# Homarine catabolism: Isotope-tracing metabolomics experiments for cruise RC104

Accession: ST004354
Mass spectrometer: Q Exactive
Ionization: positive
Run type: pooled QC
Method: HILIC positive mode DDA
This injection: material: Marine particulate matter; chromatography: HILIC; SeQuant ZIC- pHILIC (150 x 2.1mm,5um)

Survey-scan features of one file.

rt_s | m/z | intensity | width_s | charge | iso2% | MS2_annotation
883 | 575.976 | 9.2e4 | 10 | - | - |
883 | 146.980 | 9.2e4 | 281 | - | - |
883 | 494.868 | 8.6e4 | 36 | 1 | 36 |
885 | 221.007 | 5.7e5 | 33 | - | - |
886 | 252.977 | 1.3e5 | 26 | - | - |
890 | 420.901 | 7.5e4 | 45 | - | - |
898 | 204.995 | 1.7e5 | 12 | - | - |
906 | 215.081 | 9.5e4 | 10 | - | - |
910 | 166.046 | 7.9e5 | 58 | - | - |
913 | 224.979 | 8.1e4 | 73 | 1 | 13 |
931 | 62.061 | 9.7e4 | 199 | - | - |
964 | 166.046 | 6.7e5 | 15 | - | - |
975 | 102.034 | 1.3e5 | 155 | - | - |
992 | 95.050 | 7.7e4 | 45 | 1 | - |
1006 | 166.046 | 6.5e5 | 49 | - | - |
1037 | 166.046 | 6.6e5 | 15 | - | - |
1068 | 95.050 | 7.7e4 | 20 | - | - |
1074 | 118.086 | 1.7e5 | 6 | - | - |
1074 | 244.023 | 1.0e5 | 6 | - | - |
1074 | 202.997 | 7.6e4 | 6 | - | - |
1077 | 96.081 | 1.4e5 | 484 | - | - |
1081 | 95.049 | 7.5e4 | 18 | - | - |
1098 | 166.046 | 6.7e5 | 78 | - | - |
1098 | 95.050 | 7.6e4 | 17 | - | - |
1131 | 102.034 | 1.2e5 | 47 | - | - |
1149 | 95.050 | 1.1e5 | 48 | - | - |
1151 | 142.053 | 2.1e5 | 10 | - | - |
1157 | 166.046 | 6.5e5 | 14 | - | - |
1167 | 175.119 | 2.8e5 | 38 | 1 | - | Arginine, C6H14N4O2 [M+H]+
1167 | 95.050 | 1.2e5 | 14 | - | - |
1175 | 95.049 | 1.1e5 | 14 | - | - |
1190 | 166.046 | 6.5e5 | 91 | - | - |
1190 | 95.049 | 1.1e5 | 11 | - | - |
1216 | 95.050 | 1.1e5 | 24 | - | - |
1234 | 339.264 | 9.8e4 | 470 | - | - |
1235 | 95.050 | 1.3e5 | 21 | - | - |
1235 | 82.538 | 1.2e5 | 200 | - | - |
1242 | 73.085 | 7.5e4 | 595 | - | - |
1249 | 87.092 | 1.1e6 | 748 | - | - |
1249 | 259.147 | 9.4e5 | 29 | 1 | - |
